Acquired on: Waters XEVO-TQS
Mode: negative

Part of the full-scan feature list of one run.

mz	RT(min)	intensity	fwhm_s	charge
479.491	12.54	3.3e6	184	-
94.552	12.54	2.8e6	47	-
381.039	12.54	2.0e6	21	-
327.394	12.54	1.8e6	21	-
241.290	12.58	3.6e6	50	-
147.051	12.58	3.0e6	84	-
297.626	12.58	2.6e6	100	-
281.045	12.58	2.3e6	126	-
227.078	12.58	2.0e6	34	-
172.916	12.58	1.9e6	24	-
298.010	12.62	2.4e6	50	-
284.758	12.62	2.3e6	29	-
226.950	12.62	2.1e6	18	-
125.412	12.62	2.0e6	42	-
337.188	12.62	1.8e6	24	-
340.645	12.67	3.4e6	37	-
266.769	12.67	2.6e6	18	-
147.179	12.67	2.2e6	32	-
479.043	12.71	3.7e6	221	-
158.960	12.71	2.4e6	32	-
240.906	12.71	1.6e6	40	-
353.128	12.71	1.4e6	21	-
311.902	12.75	5.2e6	61	-
341.221	12.75	2.0e6	66	-
227.206	12.75	1.9e6	16	-
172.788	12.75	1.6e6	29	-
281.109	12.80	2.3e6	18	-
420.791	12.80	1.9e6	69	-
269.010	12.84	3.0e6	90	-
173.044	12.84	2.9e6	24	-
327.138	12.84	2.5e6	55	-
341.285	12.84	1.9e6	26	-
150.445	12.89	3.1e6	113	-
252.941	12.89	2.2e6	26	-
398.771	12.89	1.8e6	26	-
281.237	12.97	2.6e6	40	-
341.093	12.97	2.5e6	16	-
327.266	12.97	2.1e6	42	-
267.089	12.97	2.1e6	29	-
240.970	12.97	2.0e6	37	-
147.244	12.97	1.7e6	21	-
337.124	12.97	1.6e6	11	-
326.305	13.02	7.2e6	55	-
312.670	13.02	3.1e6	42	-
297.690	13.02	2.6e6	24	-
179.767	13.02	2.5e6	58	-
174.965	13.02	2.4e6	32	-
179.703	13.02	2.2e6	45	-
296.474	13.02	2.2e6	42	-
178.422	13.06	4.1e6	61	-
146.859	13.06	3.4e6	66	-
298.778	13.06	2.4e6	26	-
365.035	13.06	2.1e6	26	-
340.709	13.06	1.8e6	18	-
179.831	13.11	2.8e6	29	-
451.646	13.11	2.3e6	32	-
61.451	13.15	3.2e6	69	-
479.363	13.19	4.2e6	87	-
326.882	13.19	3.3e6	97	-
268.882	13.19	2.5e6	55	-
158.896	13.19	2.4e6	53	-
156.783	13.19	2.4e6	26	-
313.182	13.19	2.2e6	26	-
299.290	13.19	1.7e6	13	-
281.173	13.24	2.7e6	32	-
268.690	13.24	2.3e6	21	-
157.039	13.24	2.1e6	87	-
227.078	13.24	1.8e6	18	-
180.215	13.28	3.8e6	79	-
313.246	13.28	3.5e6	16	-
156.911	13.28	2.7e6	24	-
268.946	13.28	2.5e6	63	-
364.779	13.28	2.1e6	37	-
266.961	13.28	2.1e6	21	-
336.868	13.28	1.8e6	53	-
201.342	13.33	3.2e6	121	-
299.226	13.33	2.6e6	53	-
161.008	13.33	2.2e6	82	-
156.975	13.33	2.0e6	53	-
157.103	13.33	2.0e6	63	-
341.093	13.33	2.0e6	34	-
157.231	13.33	1.7e6	21	-
365.227	13.37	2.3e6	21	-
269.330	13.37	2.3e6	69	-
223.941	13.37	2.1e6	21	-
160.752	13.37	1.8e6	47	-
313.118	13.41	2.9e6	148	-
337.188	13.41	2.5e6	69	-
381.039	13.41	1.6e6	18	-
326.626	13.46	2.9e6	32	-
156.847	13.46	2.2e6	13	-
281.365	13.46	2.2e6	29	-
479.619	13.46	1.9e6	50	-
174.901	13.50	3.6e6	34	-
217.475	13.50	2.5e6	42	-
134.887	13.50	2.4e6	66	-
285.143	13.50	2.3e6	11	-
202.814	13.50	2.1e6	16	-
421.240	13.50	1.8e6	32	-
174.837	13.55	3.4e6	16	-
340.453	13.55	2.8e6	82	-
135.143	13.55	2.8e6	26	-
298.394	13.55	2.3e6	21	-
365.099	13.59	2.6e6	55	-
126.244	13.59	2.0e6	16	-
267.154	13.59	1.5e6	16	-
179.831	13.63	2.4e6	29	-
298.714	13.63	2.4e6	61	-
298.522	13.63	2.0e6	50	-
299.162	13.68	3.2e6	79	-
313.374	13.72	2.3e6	26	-
134.695	13.72	2.0e6	32	-
157.167	13.72	1.7e6	29	-
158.960	13.76	2.5e6	29	-
269.202	13.76	2.4e6	74	-
326.818	13.76	2.1e6	42	-
280.853	13.81	2.7e6	66	-
340.965	13.81	1.9e6	18	-
134.951	13.81	1.9e6	18	-
205.759	13.81	1.6e6	16	-
179.575	13.85	2.9e6	37	-
274.964	13.85	2.0e6	18	-
269.330	13.85	1.9e6	26	-
134.823	13.90	2.8e6	61	-
169.459	13.90	2.6e6	32	-
298.778	13.90	2.5e6	29	-
281.109	13.90	2.4e6	50	-
159.024	13.90	2.2e6	37	-
313.054	13.90	2.2e6	40	-
327.202	13.90	2.0e6	45	-
217.603	13.90	1.4e6	24	-
160.752	13.94	2.4e6	58	-
252.877	13.94	1.9e6	26	-
340.389	13.98	3.8e6	76	-
218.179	13.98	3.1e6	34	-
147.179	13.98	3.1e6	61	-
217.987	13.98	2.9e6	63	-
147.115	13.98	2.8e6	21	-
169.971	13.98	2.7e6	55	-
180.151	13.98	2.7e6	153	-
201.854	13.98	2.3e6	18	-
214.402	13.98	2.1e6	29	-
340.709	13.98	1.9e6	21	-
337.060	13.98	1.7e6	21	-
284.694	14.03	3.9e6	40	-
420.791	14.03	2.3e6	24	-
223.877	14.03	2.0e6	37	-
241.226	14.03	1.7e6	18	-
180.087	14.07	3.6e6	50	-
298.586	14.07	3.3e6	74	-
336.804	14.07	2.3e6	24	-
223.813	14.07	2.1e6	42	-
217.859	14.12	2.3e6	21	-
125.348	14.12	2.2e6	13	-
327.010	14.12	2.0e6	18	-
449.597	14.16	3.4e6	32	-
175.093	14.16	2.7e6	42	-
203.582	14.16	2.4e6	24	-
174.645	14.16	1.9e6	29	-
192.955	14.20	2.6e6	32	-
172.852	14.20	2.4e6	37	-
180.215	14.20	2.4e6	63	-
134.759	14.20	2.4e6	18	-
156.975	14.20	1.9e6	16	-
152.045	14.20	1.8e6	24	-
201.406	14.25	2.9e6	34	-
169.907	14.25	2.4e6	42	-
336.996	14.25	2.4e6	58	-
340.453	14.25	2.3e6	34	-
217.667	14.25	2.2e6	24	-
479.491	14.29	3.3e6	40	-
169.715	14.29	2.6e6	11	-
169.523	14.29	2.0e6	34	-
218.243	14.29	1.8e6	18	-
298.970	14.34	3.8e6	45	-
269.010	14.34	2.3e6	29	-
193.019	14.38	3.0e6	21	-
218.051	14.38	2.7e6	66	-
327.394	14.38	1.9e6	18	-
267.025	14.38	1.8e6	29	-
179.639	14.38	1.7e6	21	-
174.965	14.42	4.1e6	61	-
203.518	14.42	2.0e6	50	-
160.880	14.42	1.8e6	21	-
420.855	14.42	1.6e6	24	-
299.226	14.47	3.0e6	11	-
192.891	14.47	2.8e6	34	-
313.118	14.47	2.4e6	50	-
170.035	14.47	2.3e6	32	-
213.121	14.47	2.2e6	16	-
299.290	14.47	2.0e6	16	-
269.266	14.47	1.9e6	26	-
179.831	14.51	3.0e6	29	-
180.279	14.51	2.9e6	18	-
134.695	14.51	2.6e6	24	-
205.503	14.51	2.6e6	34	-
134.759	14.51	2.2e6	16	-
326.561	14.51	2.1e6	16	-
297.498	14.56	4.0e6	18	-
326.754	14.56	3.1e6	26	-
134.631	14.56	2.6e6	11	-
179.703	14.56	2.4e6	53	-
146.667	14.60	3.0e6	163	-
214.338	14.60	2.6e6	29	-
169.651	14.60	2.5e6	37	-
217.795	14.60	2.4e6	29	-
134.887	14.60	2.3e6	26	-
170.996	14.60	2.2e6	29	-
337.060	14.60	1.9e6	18	-
298.458	14.64	2.9e6	29	-
341.093	14.64	2.1e6	18	-
156.719	14.64	2.1e6	18	-
281.109	14.69	2.3e6	16	-
169.587	14.69	2.2e6	29	-
297.626	14.69	2.1e6	29	-
218.115	14.73	3.1e6	16	-
200.445	14.73	2.9e6	18	-
174.837	14.73	2.8e6	45	-
